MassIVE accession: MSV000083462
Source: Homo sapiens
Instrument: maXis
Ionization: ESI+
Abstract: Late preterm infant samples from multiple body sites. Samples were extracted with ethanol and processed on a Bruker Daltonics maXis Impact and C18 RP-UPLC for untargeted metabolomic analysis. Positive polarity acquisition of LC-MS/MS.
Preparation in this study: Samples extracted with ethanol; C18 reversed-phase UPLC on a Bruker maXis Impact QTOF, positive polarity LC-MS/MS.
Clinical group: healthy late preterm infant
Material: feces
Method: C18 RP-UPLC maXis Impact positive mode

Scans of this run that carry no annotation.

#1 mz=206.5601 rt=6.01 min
202.018 3
198.020 8
197.015 81
180.009 7
179.003 40
168.998 5
160.993 15
150.987 13
117.004 7
106.039 11
105.036 100
96.055 3
95.050 25
77.040 15
56.967 5

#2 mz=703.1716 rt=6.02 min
410.063 5
409.060 29
408.066 21
407.062 100
391.051 4
390.055 3
389.053 16
371.087 2
285.068 5
267.059 3
215.025 2
149.062 5

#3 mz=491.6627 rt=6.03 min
476.117 8
475.113 30
389.096 10
372.089 3
371.085 13
345.070 4
335.104 13
334.101 100
285.068 9
273.082 3
267.058 7
215.025 12
197.015 7
179.004 3
150.065 7
149.062 65
106.038 3
105.035 43

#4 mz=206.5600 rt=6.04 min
198.015 3
197.015 77
180.009 4
179.004 40
168.994 6
160.994 16
150.986 20
117.003 6
106.040 11
105.036 100
95.050 15
77.041 19

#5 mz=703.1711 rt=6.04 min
410.064 4
409.061 30
408.065 18
407.062 100
391.050 5
390.057 3
389.052 16
371.086 2
285.068 5
267.060 3
215.025 3
149.062 5

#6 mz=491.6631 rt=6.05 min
476.116 10
475.113 32
390.098 3
389.095 11
371.085 13
345.071 4
336.099 3
335.105 14
334.101 100
285.069 10
267.057 8
215.025 16
197.015 9
179.004 6
150.066 7
149.062 76
106.039 4
105.035 49

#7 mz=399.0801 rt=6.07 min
399.080 14
389.095 9
373.233 9
371.079 7
355.217 6
285.067 11
267.059 17
241.044 6
233.041 6
216.031 5
215.025 76
197.016 44
179.004 24
150.066 10
149.061 100
106.039 6
105.036 28

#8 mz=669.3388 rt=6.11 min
669.333 15
392.246 6
391.240 22
391.084 3
375.229 3
374.236 15
373.232 100
373.149 3
371.222 4
355.221 11
353.081 3
338.119 3
337.111 8
149.063 3

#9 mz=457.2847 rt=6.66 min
457.284 100
375.251 3
357.233 4
339.225 7
285.070 6
215.022 4
197.015 6
149.061 9

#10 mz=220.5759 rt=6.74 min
219.017 4
216.030 12
215.025 100
202.017 5
198.017 5
197.014 61
179.004 29
168.995 8
160.995 18
150.984 23
132.974 4
106.038 10
105.036 76
95.052 19
77.040 11

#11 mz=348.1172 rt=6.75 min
345.066 7
295.094 5
267.056 5
215.027 50
197.015 38
179.004 17
165.084 7
163.078 13
160.994 14
150.068 5
149.062 50
106.038 8
105.035 100

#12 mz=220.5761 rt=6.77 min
219.021 6
216.029 5
215.025 100
198.021 5
197.015 67
179.005 52
168.997 24
160.995 15
150.986 31
117.003 10
106.038 9
105.036 83
95.051 17
77.040 14

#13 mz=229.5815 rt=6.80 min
215.025 100
197.014 54
179.005 21
160.992 6
105.035 72
95.052 8
77.038 4

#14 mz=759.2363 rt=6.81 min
462.115 10
444.102 5
437.091 36
436.097 27
435.094 100
422.242 5
421.240 30
420.192 9
419.189 66
419.081 6
417.083 18
400.121 15
399.118 50
381.106 8
365.139 16
313.052 6
215.027 5
163.078 13

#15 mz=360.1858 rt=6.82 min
215.026 6
197.015 3
179.006 3
164.081 12
163.078 100
106.039 7
105.035 82

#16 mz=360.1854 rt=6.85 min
215.028 4
197.016 3
179.004 4
164.082 11
163.078 100
106.037 8
105.035 100
95.050 2

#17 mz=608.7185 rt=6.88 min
605.431 49
593.686 22
495.264 22
407.213 61
399.084 22
365.140 22
363.188 30
277.097 22
247.211 100
188.108 50
177.116 76
166.093 39
144.078 63
133.088 84
127.152 24
124.082 22
121.067 34
89.062 77

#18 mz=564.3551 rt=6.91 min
562.410 23
561.404 90
539.294 22
495.263 44
451.236 32
407.210 50
291.236 19
251.133 26
251.087 25
247.209 47
188.105 19
177.115 61
166.092 41
147.083 27
144.079 38
133.087 100
121.066 43
89.062 41

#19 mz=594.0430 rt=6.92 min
495.266 36
452.243 28
451.237 25
407.208 63
407.060 29
365.146 23
337.103 52
291.233 35
247.208 69
221.141 25
177.112 30
166.094 33
165.092 32
147.082 39
133.090 95
121.067 51
102.070 23
89.062 100

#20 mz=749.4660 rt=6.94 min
749.460 100
747.475 5
746.960 5
746.453 5
553.257 4
495.262 3
451.240 5
407.208 3
291.235 6
247.209 12
210.123 3
188.105 4
177.114 9
166.092 7
165.093 4
144.079 7
133.088 12
89.061 6

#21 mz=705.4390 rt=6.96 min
705.434 100
703.437 4
702.926 3
702.423 7
495.267 3
451.236 4
407.208 3
407.062 4
366.144 5
365.140 30
291.237 4
247.209 6
184.077 3
177.115 5
166.093 3
144.080 4
133.088 10
89.062 6

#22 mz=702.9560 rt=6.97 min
495.263 19
451.236 20
407.208 16
407.063 37
365.141 100
291.235 30
247.210 66
210.121 18
188.105 11
184.077 30
177.116 46
166.096 16
165.094 14
147.083 14
144.080 21
133.087 61
121.066 16
89.061 41

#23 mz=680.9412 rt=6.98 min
451.236 2
407.210 3
367.148 3
366.144 20
365.141 100
338.113 9
337.110 49
291.236 5
247.209 7
177.115 5
165.093 3
144.079 4
133.088 12
121.066 2
89.061 5

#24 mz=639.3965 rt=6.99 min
639.393 100
637.388 3
636.884 7
636.386 10
495.266 2
451.237 4
407.200 2
365.142 3
291.236 4
247.208 6
177.115 6
166.094 2
165.094 2
147.082 2
144.079 4
133.088 13
121.066 3
89.061 5

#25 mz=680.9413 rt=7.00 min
367.151 3
366.145 20
365.142 100
338.113 10
337.110 41
291.235 2
247.210 5
177.115 3
147.081 3
133.089 4
121.065 2
89.062 3

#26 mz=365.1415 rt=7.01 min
365.142 100
275.154 12
243.104 6

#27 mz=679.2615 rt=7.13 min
367.145 3
366.144 23
365.141 100
338.112 12
337.109 51
337.067 3

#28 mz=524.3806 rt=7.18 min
524.377 16
521.314 8
506.366 6
373.074 8
341.309 9
285.067 5
247.096 6
215.029 7
185.079 11
184.076 100
125.001 7
104.109 26

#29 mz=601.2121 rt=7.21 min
601.212 100
479.176 10
415.256 3
409.063 5
407.062 7
382.104 4
381.098 21
365.140 7
341.310 7
261.119 3
233.083 16
163.077 3
133.086 4
89.062 5

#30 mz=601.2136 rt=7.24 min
601.212 100
480.176 6
479.177 15
409.057 2
407.065 5
382.102 3
381.101 22
365.140 3
341.310 5
337.110 4
285.063 3
261.119 3
234.085 3
233.081 17
133.089 7
